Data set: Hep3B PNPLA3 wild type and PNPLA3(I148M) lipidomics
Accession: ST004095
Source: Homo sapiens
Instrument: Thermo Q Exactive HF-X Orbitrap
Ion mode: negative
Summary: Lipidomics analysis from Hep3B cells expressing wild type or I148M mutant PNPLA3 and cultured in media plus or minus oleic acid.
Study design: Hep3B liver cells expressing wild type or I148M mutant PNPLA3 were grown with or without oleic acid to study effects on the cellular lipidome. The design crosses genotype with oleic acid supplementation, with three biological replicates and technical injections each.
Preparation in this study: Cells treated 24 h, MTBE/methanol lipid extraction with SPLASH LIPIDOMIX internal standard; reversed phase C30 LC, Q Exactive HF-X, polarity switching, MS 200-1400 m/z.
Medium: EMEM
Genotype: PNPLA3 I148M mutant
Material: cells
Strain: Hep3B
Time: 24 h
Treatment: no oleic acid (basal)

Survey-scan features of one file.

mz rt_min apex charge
248.9726 19.40 3.8e5 -
1401.9792 19.55 4.4e5 1
1454.0102 19.59 9.3e5 1
1427.9950 19.59 8.7e5 1
248.9724 19.66 3.7e5 -
248.9723 19.82 3.9e5 -
271.0160 19.94 7.4e5 -
1403.9944 19.96 4.9e5 1
226.9782 19.97 1.4e6 -
520.9099 20.15 2.5e6 -
378.9183 20.19 3.8e5 -
249.9636 20.20 1.8e6 -
242.9433 20.22 6.6e5 1
310.9310 20.22 4.0e5 -
248.9602 20.26 3.8e7 -
232.9864 20.28 4.8e5 -
316.9477 20.29 1.2e6 -
384.9353 20.46 3.5e6 1
452.9227 20.46 4.7e5 -
248.9721 20.47 5.2e5 -
368.9614 20.50 6.3e5 -
520.9099 20.53 2.6e6 1
903.7662 20.71 5.7e5 1
877.7507 20.74 4.7e5 1
264.9343 20.76 7.4e5 -
329.0326 20.82 4.5e5 -
527.4669 20.83 3.7e5 -
504.9365 21.11 3.5e5 1
384.9353 21.13 3.7e6 1
520.9100 21.13 2.7e6 1
368.9615 21.13 6.2e5 -
248.9722 21.14 5.0e5 -
250.9643 21.16 3.7e5 1
467.4471 21.51 3.8e5 -
248.9723 21.57 4.6e5 -
368.9615 21.60 6.1e5 -
520.9100 21.63 3.4e6 1
504.9366 21.63 4.1e5 -
248.9603 22.02 2.3e7 1
384.9354 22.04 3.0e6 1
520.9102 22.04 2.7e6 1
368.9616 22.04 5.1e5 1
271.0161 22.06 4.6e5 1
329.0327 22.06 4.2e5 -
813.5982 22.17 6.1e5 1
797.6030 22.17 3.9e5 1
481.4627 22.26 4.0e5 -
248.9725 22.35 4.1e5 -
745.6108 23.35 2.2e6 1
729.6159 23.35 1.9e6 1
453.4315 23.35 3.4e5 -
747.6169 23.57 3.3e5 -
555.4991 23.62 3.5e5 -
226.9782 23.84 9.2e5 -
725.6421 24.05 5.7e5 -
859.5878 24.19 3.3e5 -
527.4672 24.29 4.6e5 -
499.4357 24.34 3.3e5 -
813.5981 24.46 1.1e6 -
798.6063 24.58 4.0e5 -
814.6014 24.77 5.6e5 -
797.6029 24.91 7.7e5 -
212.9105 24.91 4.0e5 -
231.9314 24.99 9.2e5 -
236.9300 25.02 3.3e5 -
316.9479 25.04 2.3e6 1
452.9228 25.04 7.9e5 1
588.8978 25.04 4.4e5 1
400.9092 25.04 3.3e5 -
294.9534 25.06 7.4e5 1
310.9311 25.06 6.2e5 1
362.9411 25.06 5.2e5 1
378.9184 25.06 5.0e5 1
332.9220 25.06 4.2e5 -
264.9345 25.06 4.0e5 -
242.9434 25.07 1.1e6 1
226.9658 25.07 1.1e6 1
222.8779 25.13 3.8e5 1
304.9140 25.18 7.3e5 1
210.8837 25.20 8.2e5 1
